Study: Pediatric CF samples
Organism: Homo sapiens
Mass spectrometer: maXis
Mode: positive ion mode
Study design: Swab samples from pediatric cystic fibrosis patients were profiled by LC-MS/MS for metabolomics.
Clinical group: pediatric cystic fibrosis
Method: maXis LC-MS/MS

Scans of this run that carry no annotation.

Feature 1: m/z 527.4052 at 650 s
{"mz": [122.1016, 135.1141, 139.1152, 144.0933, 147.0129, 176.1384, 203.1703, 215.1034, 241.1121, 243.1014, 243.1320, 244.1340, 245.1486, 269.0363, 283.2604, 326.2057, 369.6813, 451.3771, 452.1987, 525.3450, 525.4022, 527.4008],
 "RelativeIntensity": [0.083, 0.067, 0.057, 0.101, 0.088, 0.056, 0.092, 0.066, 0.057, 0.085, 1.000, 0.209, 0.096, 0.088, 0.062, 0.103, 0.061, 0.064, 0.101, 0.073, 0.293, 0.532]}

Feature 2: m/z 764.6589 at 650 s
{"mz": [127.1416, 146.9801, 163.1432, 183.2054, 184.0693, 185.0773, 221.1320, 226.9473, 283.2594, 283.3244, 284.2629, 307.2603, 315.2946, 327.2820, 337.1086, 629.4356, 745.5106, 761.5784, 762.5453, 764.6634],
 "RelativeIntensity": [0.026, 0.028, 0.023, 0.031, 0.101, 0.022, 0.023, 0.021, 1.000, 0.022, 0.201, 0.107, 0.027, 0.024, 0.060, 0.026, 0.022, 0.030, 0.023, 0.109]}

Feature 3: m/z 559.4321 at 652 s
{"mz": [123.1175, 141.0875, 143.1033, 156.9475, 189.1617, 195.1332, 216.9147, 226.1601, 226.9408, 233.1678, 261.1021, 261.1389, 275.1281, 275.1594, 276.1635, 277.1590, 301.1859, 337.1043, 365.1234, 398.3519, 411.3656, 557.4195],
 "RelativeIntensity": [0.051, 0.045, 0.026, 0.029, 0.035, 0.025, 0.025, 0.027, 0.026, 0.025, 0.033, 0.044, 0.032, 1.000, 0.111, 0.040, 0.030, 0.046, 0.036, 0.029, 0.042, 0.068]}

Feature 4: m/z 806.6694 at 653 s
{"mz": [79.0570, 97.0965, 133.0838, 143.1318, 158.9723, 177.1072, 184.0701, 219.2023, 239.1499, 263.2366, 283.2577, 307.2582, 308.2627, 323.2546, 324.2599, 337.1084, 509.4015, 671.4492, 802.5493, 803.5715, 804.6096, 806.6627],
 "RelativeIntensity": [0.077, 0.085, 0.118, 0.089, 0.086, 0.109, 0.133, 0.072, 0.077, 0.140, 0.291, 1.000, 0.401, 0.576, 0.263, 0.073, 0.080, 0.110, 0.099, 0.124, 0.098, 0.226]}

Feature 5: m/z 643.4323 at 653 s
{"mz": [151.0685, 167.0656, 211.0655, 217.1346, 227.1275, 233.0745, 234.0770, 234.8999, 253.0656, 295.2616, 317.1692, 333.1628, 337.1098, 357.1991, 363.2211, 385.2310, 387.2518, 411.3564, 503.3969, 640.5543, 641.4805, 643.4308],
 "RelativeIntensity": [0.082, 0.062, 0.062, 0.071, 0.067, 0.348, 0.072, 0.068, 0.060, 0.064, 0.068, 0.077, 0.073, 0.093, 0.068, 0.106, 0.065, 0.087, 0.070, 0.092, 0.145, 1.000]}

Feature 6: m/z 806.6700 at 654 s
{"mz": [133.0816, 157.1187, 161.1190, 165.1064, 181.1928, 221.1366, 283.2584, 307.2599, 308.2644, 309.2761, 323.2589, 337.1048, 340.2037, 377.3306, 589.4282, 749.5157, 802.6007, 803.5541, 803.6313, 804.5452, 804.5938, 804.6486],
 "RelativeIntensity": [0.075, 0.056, 0.064, 0.067, 0.076, 0.074, 0.276, 1.000, 0.158, 0.138, 0.225, 0.086, 0.058, 0.069, 0.077, 0.072, 0.105, 0.056, 0.076, 0.071, 0.064, 0.086]}

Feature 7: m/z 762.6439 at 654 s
{"mz": [85.0955, 117.0874, 133.0835, 177.1107, 183.2071, 184.0704, 185.0720, 227.2301, 245.2175, 283.2607, 284.2670, 307.2609, 308.2636, 309.2812, 323.2555, 337.0958, 445.2205, 446.2267, 584.0181, 629.4537, 759.5066, 760.5752],
 "RelativeIntensity": [0.033, 0.043, 0.032, 0.032, 0.026, 0.267, 0.032, 0.033, 0.025, 1.000, 0.186, 0.377, 0.065, 0.040, 0.045, 0.044, 0.026, 0.029, 0.027, 0.065, 0.025, 0.028]}

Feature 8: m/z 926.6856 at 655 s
{"mz": [99.0752, 117.0897, 157.1175, 175.1283, 185.1148, 186.1185, 215.1416, 215.1612, 233.1734, 244.1630, 270.7048, 291.2126, 331.2233, 349.2533, 389.2549, 465.3474, 503.3347, 505.3335, 563.3803, 737.4896, 854.6346, 926.6949],
 "RelativeIntensity": [0.353, 0.576, 0.321, 1.000, 0.260, 0.333, 0.372, 0.457, 0.786, 0.276, 0.340, 0.359, 0.325, 0.301, 0.438, 0.397, 0.252, 0.361, 0.360, 0.249, 0.290, 0.695]}

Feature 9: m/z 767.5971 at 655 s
{"mz": [133.0803, 133.1024, 184.0718, 201.1698, 221.1372, 271.2611, 283.2601, 284.2657, 285.2648, 308.2600, 336.2424, 351.2150, 453.3285, 493.4536, 629.4551, 708.5018, 763.5897, 764.5611, 764.6574, 765.5677, 765.6698, 767.6002],
 "RelativeIntensity": [0.032, 0.032, 0.060, 0.033, 0.039, 0.049, 1.000, 0.237, 0.060, 0.056, 0.031, 0.032, 0.045, 0.032, 0.058, 0.033, 0.045, 0.638, 0.093, 0.483, 0.125, 0.681]}

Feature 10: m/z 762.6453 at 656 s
{"mz": [109.0964, 133.0862, 151.1406, 177.1047, 177.1610, 184.0723, 185.0757, 283.2610, 284.2625, 307.2605, 308.2635, 309.2742, 323.2543, 324.2621, 337.1104, 415.3308, 445.2312, 483.3989, 565.4421, 629.4551, 759.5226, 760.5635],
 "RelativeIntensity": [0.036, 0.034, 0.026, 0.042, 0.026, 0.305, 0.044, 1.000, 0.250, 0.459, 0.108, 0.105, 0.138, 0.049, 0.044, 0.043, 0.029, 0.029, 0.034, 0.033, 0.051, 0.035]}

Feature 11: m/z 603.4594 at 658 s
{"mz": [123.1123, 131.0811, 161.0916, 165.0927, 184.8900, 215.1762, 227.1944, 271.2396, 291.1605, 297.2383, 309.2827, 317.1711, 318.1726, 319.1849, 320.1898, 337.3534, 365.1334, 366.1342, 459.3359, 496.8258, 601.4457, 603.4537],
 "RelativeIntensity": [0.027, 0.029, 0.028, 0.027, 0.027, 0.033, 0.027, 0.027, 0.044, 0.055, 0.031, 0.215, 0.098, 1.000, 0.182, 0.032, 0.113, 0.034, 0.028, 0.033, 0.082, 0.192]}

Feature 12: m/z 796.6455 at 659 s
{"mz": [133.0833, 143.1002, 184.0717, 227.1962, 228.1970, 233.0723, 293.2078, 311.2915, 323.1577, 337.0961, 359.2852, 365.1334, 366.1350, 379.9165, 417.2162, 515.2733, 619.5750, 793.4946, 793.5516, 793.6052, 794.5598, 796.6400],
 "RelativeIntensity": [0.087, 0.043, 0.202, 1.000, 0.100, 0.069, 0.041, 0.040, 0.036, 0.161, 0.049, 0.041, 0.041, 0.036, 0.035, 0.036, 0.035, 0.037, 0.045, 0.066, 0.126, 0.429]}

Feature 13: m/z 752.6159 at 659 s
{"mz": [85.0975, 95.0825, 107.0797, 147.1172, 175.1272, 216.2018, 221.1373, 225.1911, 227.1967, 228.2027, 262.2551, 295.1731, 295.2637, 311.2822, 411.3543, 437.2534, 471.3337, 545.4167, 617.4540, 684.7805, 749.5952, 750.5567],
 "RelativeIntensity": [0.051, 0.053, 0.051, 0.058, 0.063, 0.068, 0.054, 0.049, 1.000, 0.186, 0.050, 0.055, 0.071, 0.059, 0.061, 0.052, 0.094, 0.060, 0.054, 0.054, 0.048, 0.127]}

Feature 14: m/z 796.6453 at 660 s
{"mz": [136.0816, 177.1093, 183.2049, 184.0712, 197.1133, 216.9165, 219.1005, 227.1976, 228.2043, 261.2379, 271.2323, 283.2574, 309.2747, 310.2870, 321.2066, 365.1382, 370.2578, 385.2166, 405.9960, 453.3346, 597.4023, 796.6398],
 "RelativeIntensity": [0.032, 0.032, 0.032, 0.084, 0.028, 0.029, 0.026, 1.000, 0.149, 0.049, 0.030, 0.094, 0.036, 0.041, 0.028, 0.040, 0.028, 0.028, 0.032, 0.033, 0.029, 0.117]}

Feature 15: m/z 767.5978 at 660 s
{"mz": [111.0771, 146.9826, 158.9624, 183.2073, 260.2356, 271.2601, 283.2600, 284.2637, 298.2850, 307.2635, 309.2714, 310.2754, 311.2907, 365.1338, 416.3311, 429.1630, 472.3463, 588.5298, 629.4494, 764.5743, 765.5732, 767.5941],
 "RelativeIntensity": [0.077, 0.098, 0.069, 0.133, 0.167, 0.099, 1.000, 0.421, 0.070, 0.096, 0.079, 0.099, 0.071, 0.089, 0.072, 0.070, 0.089, 0.173, 0.124, 0.265, 0.438, 0.877]}

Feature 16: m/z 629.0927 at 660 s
{"mz": [117.0866, 175.1289, 186.1203, 233.0746, 233.1750, 283.2601, 291.2114, 313.1907, 380.2391, 389.2504, 409.2568, 438.2855, 438.7900, 447.2895, 496.3247, 503.3117, 505.3335, 506.3419, 563.3746, 564.3740, 621.4270, 629.0901],
 "RelativeIntensity": [0.192, 0.135, 0.112, 0.144, 0.170, 1.000, 0.160, 0.091, 0.145, 0.191, 0.105, 0.159, 0.115, 0.185, 0.177, 0.099, 0.249, 0.115, 0.233, 0.095, 0.245, 0.773]}

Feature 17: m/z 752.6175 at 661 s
{"mz": [117.0917, 129.0432, 133.0700, 167.0981, 181.1185, 205.1573, 227.1966, 228.2032, 243.9379, 283.2609, 295.2742, 337.1028, 360.2952, 411.3570, 427.2924, 429.2627, 617.4469, 748.5464, 749.5627, 750.5098, 750.5653, 752.6165],
 "RelativeIntensity": [0.031, 0.033, 0.036, 0.031, 0.065, 0.036, 1.000, 0.147, 0.031, 0.032, 0.031, 0.041, 0.032, 0.138, 0.032, 0.037, 0.034, 0.037, 0.056, 0.046, 0.064, 0.377]}

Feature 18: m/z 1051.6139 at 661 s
{"mz": [226.9505, 441.2546, 454.0242, 455.0266, 509.0847, 510.1165, 622.4990, 639.2358, 644.4300, 653.2990, 673.4324, 736.5036, 769.3589, 770.3716, 826.4280, 871.6170, 984.6246, 1047.7791, 1048.6383, 1049.6062, 1049.7411, 1051.6127],
 "RelativeIntensity": [0.035, 0.047, 0.050, 0.043, 0.061, 0.042, 0.046, 0.037, 0.041, 0.035, 0.034, 0.035, 0.036, 0.040, 0.045, 0.049, 0.039, 0.048, 0.042, 0.162, 0.066, 1.000]}

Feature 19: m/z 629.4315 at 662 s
{"mz": [115.0692, 117.0860, 157.1184, 175.1313, 215.1414, 233.1712, 273.1824, 283.2602, 284.2641, 313.1949, 380.2518, 389.2500, 438.7859, 447.2867, 448.2945, 467.8082, 487.3193, 496.3269, 505.3358, 563.3708, 621.4206, 629.4298],
 "RelativeIntensity": [0.121, 0.135, 0.106, 0.159, 0.090, 0.139, 0.084, 1.000, 0.129, 0.090, 0.122, 0.193, 0.090, 0.194, 0.103, 0.077, 0.078, 0.092, 0.226, 0.206, 0.194, 0.348]}

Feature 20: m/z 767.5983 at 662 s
{"mz": [95.0978, 173.1289, 175.0856, 184.0649, 249.1684, 260.2314, 279.2270, 283.2621, 284.2596, 307.2633, 337.1057, 386.2431, 411.3580, 588.5341, 630.4483, 697.4814, 744.8317, 764.5718, 764.6406, 765.5717, 765.6512, 767.5960],
 "RelativeIntensity": [0.057, 0.052, 0.041, 0.145, 0.041, 0.195, 0.051, 0.722, 0.243, 0.044, 0.147, 0.057, 0.064, 0.102, 0.058, 0.045, 0.047, 0.146, 0.043, 0.300, 0.092, 1.000]}

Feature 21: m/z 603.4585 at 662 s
{"mz": [256.1654, 319.1852, 320.1886, 321.1886, 365.1309, 601.4382, 603.4619],
 "RelativeIntensity": [0.021, 1.000, 0.157, 0.045, 0.054, 0.043, 0.178]}

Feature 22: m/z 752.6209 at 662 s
{"mz": [95.0901, 113.1264, 146.9769, 175.1440, 195.1080, 198.1327, 227.1981, 228.1987, 245.0935, 271.2288, 283.2629, 310.2747, 411.3668, 412.3685, 437.0592, 499.3484, 686.5641, 737.4462, 749.5154, 749.5719, 750.5667, 752.6115],
 "RelativeIntensity": [0.027, 0.057, 0.049, 0.033, 0.029, 0.037, 1.000, 0.118, 0.029, 0.056, 0.036, 0.036, 0.048, 0.033, 0.027, 0.035, 0.028, 0.028, 0.036, 0.102, 0.038, 0.343]}

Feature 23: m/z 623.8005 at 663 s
{"mz": [97.0593, 99.0764, 115.0724, 117.0871, 157.1184, 175.1295, 186.1211, 233.1724, 291.2185, 331.2072, 367.2647, 371.2421, 389.2497, 425.3085, 447.2932, 448.3029, 503.3172, 505.3341, 506.3435, 563.3729, 564.3708, 621.4180],
 "RelativeIntensity": [0.160, 0.155, 0.247, 0.519, 0.521, 1.000, 0.301, 0.726, 0.210, 0.258, 0.163, 0.242, 0.661, 0.193, 0.557, 0.214, 0.178, 0.789, 0.211, 0.461, 0.184, 0.490]}

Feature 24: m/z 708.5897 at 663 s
{"mz": [81.0653, 111.1110, 149.1297, 178.1076, 187.1271, 195.1465, 227.1975, 228.1988, 331.2029, 365.1340, 366.0748, 366.1307, 367.1368, 448.2997, 453.3049, 574.4249, 629.7570, 643.4410, 705.5154, 705.5612, 706.5164, 708.5803],
 "RelativeIntensity": [0.054, 0.045, 0.054, 0.042, 0.058, 0.062, 0.605, 0.046, 0.076, 1.000, 0.051, 0.364, 0.107, 0.042, 0.043, 0.045, 0.046, 0.047, 0.125, 0.045, 0.081, 0.468]}

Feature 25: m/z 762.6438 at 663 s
{"mz": [99.0758, 133.0815, 184.0716, 185.1304, 194.1626, 216.9284, 245.2196, 283.2593, 284.2650, 307.2611, 308.2683, 309.2801, 323.2527, 337.1035, 395.3706, 626.4760, 745.1803, 758.5737, 759.5588, 760.5291, 760.5766, 762.6497],
 "RelativeIntensity": [0.074, 0.176, 1.000, 0.086, 0.090, 0.073, 0.067, 0.625, 0.135, 0.835, 0.207, 0.146, 0.476, 0.099, 0.090, 0.099, 0.086, 0.074, 0.135, 0.085, 0.183, 0.079]}

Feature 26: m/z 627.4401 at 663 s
{"mz": [115.0698, 117.0861, 157.1191, 175.1291, 186.1213, 215.1411, 233.1719, 291.2110, 313.1960, 331.2073, 389.2490, 438.2874, 445.2794, 447.2908, 448.2931, 467.3067, 505.3325, 506.3377, 563.3763, 564.3870, 621.4149, 622.4172],
 "RelativeIntensity": [0.308, 0.696, 0.464, 0.641, 0.489, 0.311, 0.569, 0.212, 0.205, 0.188, 0.846, 0.218, 0.261, 1.000, 0.196, 0.207, 0.854, 0.248, 0.687, 0.265, 0.629, 0.220]}

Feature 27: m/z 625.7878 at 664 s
{"mz": [115.0712, 117.0859, 157.1176, 175.1289, 186.1201, 233.1723, 244.1616, 291.2110, 331.2055, 389.2515, 409.2669, 438.2886, 447.2937, 448.2956, 496.3310, 505.3358, 506.3322, 561.3607, 563.3778, 621.4176, 623.4543, 623.5202],
 "RelativeIntensity": [0.260, 0.777, 0.356, 1.000, 0.319, 0.526, 0.204, 0.299, 0.354, 0.641, 0.200, 0.221, 0.542, 0.222, 0.243, 0.547, 0.220, 0.246, 0.601, 0.559, 0.183, 0.391]}

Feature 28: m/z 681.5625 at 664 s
{"mz": [245.1513, 283.2625, 284.2639, 285.2660, 337.1022, 338.1061, 365.1349, 366.1392, 396.3711, 678.5334, 679.4211, 679.4760, 679.5461, 681.5637],
 "RelativeIntensity": [0.017, 0.058, 0.063, 0.023, 0.308, 0.066, 0.628, 0.191, 0.013, 0.035, 0.013, 0.019, 0.261, 1.000]}

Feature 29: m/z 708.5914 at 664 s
{"mz": [90.9788, 93.0633, 109.0975, 151.1059, 163.1001, 189.1593, 195.1011, 227.1968, 228.2014, 257.1556, 309.1724, 337.1053, 365.1350, 366.1375, 367.1349, 451.2736, 569.4560, 621.4249, 705.4969, 705.5592, 706.5591, 708.5864],
 "RelativeIntensity": [0.037, 0.035, 0.036, 0.050, 0.047, 0.038, 0.067, 0.660, 0.186, 0.037, 0.046, 0.069, 1.000, 0.221, 0.129, 0.051, 0.038, 0.036, 0.040, 0.038, 0.041, 0.508]}

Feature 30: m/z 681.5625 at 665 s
{"mz": [233.1163, 243.0927, 283.2606, 284.2607, 285.2655, 337.1030, 338.1080, 365.1334, 366.1400, 367.1443, 583.3901, 645.4361, 646.4573, 678.5256, 679.4667, 679.5469, 681.5630],
 "RelativeIntensity": [0.014, 0.017, 0.057, 0.053, 0.056, 0.301, 0.067, 0.683, 0.141, 0.028, 0.015, 0.021, 0.015, 0.043, 0.022, 0.291, 1.000]}
